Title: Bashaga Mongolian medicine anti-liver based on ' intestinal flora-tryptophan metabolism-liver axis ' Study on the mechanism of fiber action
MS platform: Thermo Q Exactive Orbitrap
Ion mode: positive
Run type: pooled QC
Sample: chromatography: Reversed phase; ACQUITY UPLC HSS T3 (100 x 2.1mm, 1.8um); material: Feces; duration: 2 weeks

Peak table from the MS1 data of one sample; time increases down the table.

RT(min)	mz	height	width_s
1.49	157.0610	1.1e6	12
1.49	366.1400	1.1e6	8
1.49	227.1141	1.0e6	10
1.49	301.1508	9.9e5	10
1.49	259.1403	8.8e5	12
1.49	182.0562	8.6e5	8
1.49	337.1067	8.2e5	8
1.49	230.1137	8.2e5	12
1.49	143.0817	8.0e5	13
1.49	384.1503	7.3e5	10
1.49	322.1498	7.2e5	11
1.49	201.0872	7.2e5	17
1.49	310.1497	6.3e5	11
1.49	320.1453	5.9e5	13
1.49	218.1137	5.8e5	19
1.49	231.0978	5.4e5	17
1.49	200.0921	5.3e5	15
1.49	191.1029	4.4e5	15
1.49	187.0716	3.8e5	21
1.49	217.0820	3.7e5	16
1.49	113.0238	3.6e5	15
1.49	216.0871	3.5e5	13
1.49	228.0980	3.4e5	29
1.49	292.1396	3.3e5	12
1.52	140.0708	2.2e6	11
1.52	219.0978	2.2e6	11
1.52	245.1134	2.2e6	13
1.52	202.0824	2.0e6	11
1.52	246.1086	2.0e6	13
1.52	190.1076	2.0e6	23
1.52	266.1600	2.0e6	11
1.52	280.1393	1.6e6	11
1.52	154.0500	1.6e6	8
1.52	559.0960	1.5e6	15
1.52	303.1189	1.5e6	10
1.52	272.1718	1.4e6	8
1.52	253.1297	1.2e6	8
1.52	405.1869	1.1e6	8
1.52	249.1083	1.1e6	11
1.52	171.0766	1.1e6	10
1.52	522.2034	1.1e6	13
1.52	233.1133	1.0e6	13
1.52	389.1922	9.2e5	6
1.52	322.0221	8.6e5	15
1.52	232.1182	8.5e5	12
1.52	131.1182	8.4e5	17
1.52	187.1079	8.3e5	19
1.52	336.1554	7.8e5	11
1.52	285.1447	7.7e5	15
1.52	216.0981	7.7e5	12
1.52	274.1876	7.4e5	6
1.52	387.1762	7.3e5	6
1.52	204.1233	7.2e5	10
1.52	367.1435	6.6e5	8
1.52	170.0814	6.5e5	6
1.52	217.1185	6.3e5	13
1.52	262.1288	6.2e5	19
1.52	260.1242	6.1e5	6
1.52	202.1076	5.5e5	19
1.52	142.0864	5.5e5	17
1.52	244.0929	5.4e5	19
1.52	371.1815	5.0e5	8
1.52	174.0875	4.9e5	11
1.52	201.1237	4.8e5	11
1.52	185.0923	4.8e5	15
1.52	383.0273	4.8e5	19
1.52	205.1185	4.7e5	25
1.52	159.1131	4.7e5	9
1.52	315.1554	4.7e5	13
1.52	172.0971	4.4e5	21
1.52	306.1298	4.4e5	11
1.52	242.1026	4.2e5	11
1.52	186.0875	4.1e5	21
1.52	250.0931	3.9e5	21
1.52	200.1285	3.8e5	6
1.52	241.1184	3.7e5	6
1.52	439.0534	3.6e5	15
1.52	156.0657	3.5e5	21
1.52	170.0926	3.4e5	11
1.52	158.0927	3.3e5	9
1.52	172.1083	3.1e5	13
1.52	126.0665	3.1e5	6
1.52	259.0928	3.0e5	6
1.52	248.1494	3.0e5	11
1.52	112.0762	2.6e5	9
1.52	363.1400	2.5e5	9
1.52	214.1075	2.1e5	15
1.56	184.0720	2.2e6	13
1.56	123.0557	1.7e6	15
1.56	148.1451	2.0e5	9
1.56	301.1404	1.7e5	13
1.59	216.9672	2.8e5	15
1.59	200.9847	2.4e5	17
1.59	130.0172	1.7e5	30
1.63	173.9851	1.5e6	13
1.63	127.9797	8.7e5	13
1.63	527.1587	6.4e5	21
1.63	104.9639	5.2e5	13
1.63	145.9901	3.6e5	13
1.63	195.1131	2.7e5	15
1.63	437.1270	2.5e5	9
1.63	159.0135	2.3e5	11
1.63	190.9879	1.9e5	19
1.63	182.0294	1.9e5	9
1.63	163.9769	1.9e5	9
1.63	168.9828	1.6e5	11
1.66	172.9774	1.7e6	21
1.66	149.9613	5.3e5	19
1.66	144.9825	3.8e5	21
1.66	150.9691	2.9e5	13
1.66	162.9928	2.7e5	13
1.66	144.9977	2.6e5	11
1.66	183.9694	2.5e5	19
1.66	130.9821	1.9e5	24
1.66	114.9719	1.9e5	28
1.66	116.9659	1.7e5	9
1.70	141.9527	2.0e5	15
1.70	340.1242	1.9e5	26
1.74	161.0963	1.5e5	53
1.74	187.0579	1.5e5	11
1.77	217.0685	2.4e5	15
1.77	229.1437	2.0e5	51
1.77	257.2478	1.6e5	43
1.81	205.0862	4.4e5	55
1.84	157.9741	2.3e6	34
1.84	148.9773	2.0e6	47
1.84	142.9593	1.8e6	36
1.84	276.8969	1.6e6	13
1.84	136.9534	1.3e6	21
1.84	140.9619	1.3e6	36
1.84	184.9859	1.3e6	21
1.84	163.9652	1.2e6	15
1.84	287.8890	1.1e6	8
1.84	107.9510	1.0e6	40
1.84	126.9723	1.0e6	78
1.84	145.9547	9.9e5	32
1.84	146.9616	9.2e5	59
1.84	131.9301	8.8e5	47
1.84	246.8624	8.6e5	8
1.84	282.8837	8.4e5	8
1.84	223.9886	8.4e5	57
1.84	149.9406	7.9e5	47
1.84	140.9960	7.7e5	13
1.84	241.8840	7.4e5	13
1.84	182.9622	7.2e5	49
1.84	116.9724	7.1e5	8
1.84	305.8995	6.8e5	8
1.84	158.9724	6.7e5	21
1.84	125.9614	5.8e5	40
1.84	177.9800	5.7e5	25
1.84	229.9749	5.3e5	17
1.84	100.9323	5.1e5	32
1.84	114.9567	4.6e5	23
1.84	186.9812	4.5e5	38
1.84	236.8781	4.3e5	8
1.84	108.9588	3.7e5	32
1.84	119.9514	3.6e5	47
1.84	160.9645	3.3e5	34
1.84	281.8759	3.2e5	19
1.84	133.9271	3.1e5	45
1.84	117.9802	3.1e5	32
1.84	142.9914	3.0e5	38
1.84	187.9644	3.0e5	10
1.84	151.9377	2.7e5	28
1.84	129.9793	2.6e5	23
1.84	231.8993	2.5e5	13
1.84	115.9798	2.4e5	21
1.84	295.8709	2.3e5	19
1.84	221.9625	2.3e5	28
1.84	377.0169	2.2e5	21
1.84	201.8650	2.2e5	17
1.84	164.9484	2.2e5	8
1.84	178.9752	2.0e5	17
1.84	274.9017	2.0e5	17
1.84	203.9593	2.0e5	28
1.84	177.9567	2.0e5	28
1.84	306.8835	1.9e5	10
1.84	277.8600	1.8e5	8
1.84	146.9378	1.8e5	13
1.84	218.8680	1.8e5	17
1.84	303.8840	1.7e5	17
1.84	121.9666	1.6e5	17
1.84	275.8891	1.6e5	21
1.84	318.9078	1.5e5	23
1.84	263.8654	1.5e5	13
1.84	225.8858	1.5e5	17
1.87	125.0601	1.5e5	47
1.91	212.1032	1.1e6	23
1.95	135.9457	6.7e5	23
1.95	219.0979	6.3e5	15
1.95	218.0113	5.9e5	17
1.95	188.1033	5.2e5	11
1.95	172.1083	3.6e5	15
1.95	140.0821	2.9e5	9
1.95	172.0607	2.6e5	23
1.95	116.9666	2.5e5	38
1.95	153.9562	2.3e5	17
1.95	347.0953	2.1e5	13
1.95	179.9718	2.0e5	45
1.95	143.9971	2.0e5	47
1.95	118.1231	1.9e5	11
1.95	216.0982	1.9e5	19
1.95	402.1973	1.8e5	13
1.95	311.0063	1.7e5	23
1.95	156.9664	1.7e5	38
1.95	106.0504	1.5e5	10
1.98	174.0764	1.4e6	28
1.98	137.9644	4.3e5	51
1.98	150.0270	2.8e5	86
2.02	224.1396	4.9e5	23
2.02	166.0502	2.8e5	21
2.02	271.2634	2.1e5	47
2.05	162.0763	9.5e5	19
2.05	162.9690	7.7e5	19
2.05	352.1241	4.5e5	15
2.05	425.0379	3.4e5	17
2.05	361.0778	2.8e5	11
2.05	259.9856	2.5e5	10
2.05	136.0218	2.4e5	55
2.05	163.9404	2.4e5	36
2.05	142.9560	2.4e5	36
2.05	164.0344	1.5e5	43
2.05	295.2635	1.5e5	45
2.09	266.1600	2.0e6	10
2.09	162.1127	1.4e6	10
2.09	280.1394	1.4e6	10
2.09	217.1300	1.3e6	10
2.09	144.1022	1.2e6	10
2.09	231.1706	1.2e6	10
2.09	233.1135	1.0e6	10
2.09	285.1448	9.7e5	13
2.09	169.9902	8.7e5	13
2.09	157.0975	7.5e5	9
2.09	204.0441	7.3e5	10
2.09	136.0664	7.3e5	10
2.09	241.9749	6.3e5	10
2.09	387.1768	5.8e5	11
2.09	248.1495	5.5e5	13
2.09	322.1500	5.2e5	17
2.09	279.0165	5.0e5	10
2.09	210.0764	5.0e5	10
2.09	150.0777	4.6e5	9
2.09	202.1077	4.4e5	10
2.09	316.1031	4.4e5	19
2.09	260.1609	3.7e5	6
2.09	199.1193	3.6e5	6
2.09	180.0771	3.6e5	8
2.09	215.1029	3.5e5	15
2.09	201.0873	3.5e5	10
2.09	301.1508	3.4e5	10
2.09	192.1234	3.2e5	10
2.09	334.1136	3.1e5	25
2.09	128.0822	3.1e5	10
2.09	274.1875	2.9e5	10
2.09	345.1662	2.8e5	9
2.09	367.1441	2.6e5	9
2.09	605.1014	2.6e5	15
2.09	203.9957	2.5e5	9
2.09	272.1719	2.4e5	21
2.09	363.1398	2.2e5	11
2.09	246.0612	2.1e5	15
2.09	308.9000	2.0e5	40
2.09	455.0485	1.7e5	13
2.09	232.0818	1.5e5	17
2.12	184.9647	2.2e6	8
2.12	230.9702	2.1e6	8
2.12	225.9912	2.1e6	8
2.12	137.0592	2.1e6	9
2.12	219.1343	1.7e6	10
2.12	202.9753	1.6e6	8
2.12	158.1179	1.6e6	9
2.12	230.1138	1.5e6	13
2.12	204.1234	1.5e6	13
2.12	189.1237	1.5e6	9
2.12	278.9815	1.5e6	6
2.12	152.0708	1.5e6	9
2.12	146.1541	1.4e6	9
2.12	209.0560	1.4e6	9
2.12	192.1598	1.3e6	9
2.12	245.0771	1.3e6	9
2.12	154.0865	1.2e6	9
2.12	173.0924	1.1e6	10
2.12	195.1132	1.1e6	9
2.12	160.0970	1.0e6	10
2.12	203.1029	9.8e5	10
2.12	128.0709	9.6e5	15
2.12	315.1553	9.4e5	11
2.12	262.1289	9.3e5	10
2.12	218.1389	9.2e5	13
2.12	216.2074	8.4e5	11
2.12	258.1088	8.1e5	10
2.12	115.0507	8.0e5	9
2.12	234.1339	7.9e5	13
2.12	154.0502	7.8e5	9
2.12	244.0931	7.8e5	9
2.12	104.0712	7.7e5	9
2.12	307.1503	7.1e5	11
2.12	222.0876	7.0e5	9
2.12	146.0926	7.0e5	10
2.12	186.1128	6.9e5	10
2.12	206.1028	6.8e5	13
2.12	288.1444	6.8e5	19
2.12	207.9807	6.7e5	8
2.12	241.1297	6.5e5	6
2.12	220.1182	6.5e5	11
2.12	253.9861	6.4e5	6
2.12	201.1237	6.4e5	13
2.12	216.1234	5.6e5	15
2.12	196.0608	5.4e5	13
2.12	289.1398	5.2e5	15
2.12	306.1546	5.2e5	13
2.12	232.1183	5.0e5	15
2.12	155.0341	4.9e5	15
2.12	389.1924	4.9e5	9
2.12	176.0920	4.8e5	10
2.12	345.0017	4.8e5	9
2.12	231.1343	4.7e5	13
2.12	190.9641	4.7e5	11
2.12	203.1142	4.7e5	10
2.12	182.0815	4.6e5	10
2.12	250.1288	4.6e5	13
2.12	336.1656	4.6e5	11
2.12	296.0993	4.3e5	11
2.12	236.1496	4.3e5	13
2.12	159.1132	4.2e5	9
2.12	305.1346	4.1e5	10
2.12	217.1550	3.7e5	11
2.12	115.9645	3.6e5	17
2.12	210.9643	3.6e5	6
2.12	291.1552	3.5e5	13
2.12	174.9922	3.4e5	13
2.12	204.9797	3.2e5	11
2.12	347.0174	3.2e5	9
2.12	273.1446	3.2e5	15
2.12	227.1392	3.2e5	9
2.12	195.0768	3.1e5	13
2.12	229.1187	3.1e5	19
2.12	153.0545	3.0e5	10
2.12	325.1133	2.9e5	11
2.12	275.1240	2.9e5	13
2.12	126.0918	2.9e5	10
2.12	353.2073	2.6e5	8
2.12	256.1292	2.5e5	8
2.12	156.0769	2.4e5	17
2.12	185.9851	2.3e5	11
2.12	183.1131	2.3e5	15
2.12	310.1501	2.2e5	19
2.12	214.1077	2.1e5	10
2.12	259.1040	2.0e5	8
2.12	257.1135	2.0e5	11
2.12	160.0607	2.0e5	8
2.12	228.1234	2.0e5	13
2.12	249.0066	1.9e5	13
2.12	437.1271	1.9e5	19
2.12	153.0660	1.9e5	11
2.12	302.1349	1.8e5	9
2.12	432.1714	1.7e5	17
2.12	164.0708	1.7e5	21
2.12	153.1025	1.6e5	15
2.12	328.1393	1.6e5	11
2.12	115.0758	1.5e5	43
2.12	190.1440	1.5e5	8
2.12	197.0924	1.5e5	13
2.16	154.0613	1.1e6	11
2.16	156.1022	9.5e5	13
2.16	168.1134	7.9e5	15
2.16	229.9624	4.9e5	11
2.16	125.0713	2.9e5	19
2.16	221.1286	2.6e5	8
2.16	176.0709	2.5e5	15
2.16	379.1213	2.1e5	26
2.16	189.1600	1.8e5	13
2.16	319.1501	1.7e5	11
2.19	104.0534	2.3e6	11
2.19	277.1396	1.4e6	13
2.19	140.0343	4.3e5	11
2.19	249.9834	3.7e5	9
2.19	212.0921	3.7e5	15
2.19	176.0556	2.5e5	9
2.19	109.0765	2.4e5	11
2.19	527.1590	2.3e5	15
2.19	331.9159	2.3e5	21
2.19	144.1385	1.4e5	43
2.23	336.1556	1.7e6	17
2.23	121.0401	1.7e6	11
2.23	188.1283	1.0e6	15
2.23	150.0556	1.0e6	13
2.23	274.1036	8.2e5	13
2.23	122.0604	4.3e5	53
2.23	127.0506	3.6e5	17
2.23	125.0367	3.6e5	9
2.23	145.0609	2.8e5	11
2.23	244.9858	2.7e5	9
2.23	226.9753	1.9e5	23
2.23	202.9876	1.5e5	23
2.23	304.0115	1.4e5	13
2.23	144.1134	1.4e5	13
2.26	280.1755	8.0e5	19
2.26	206.1389	6.3e5	21
2.26	124.0435	5.7e5	9
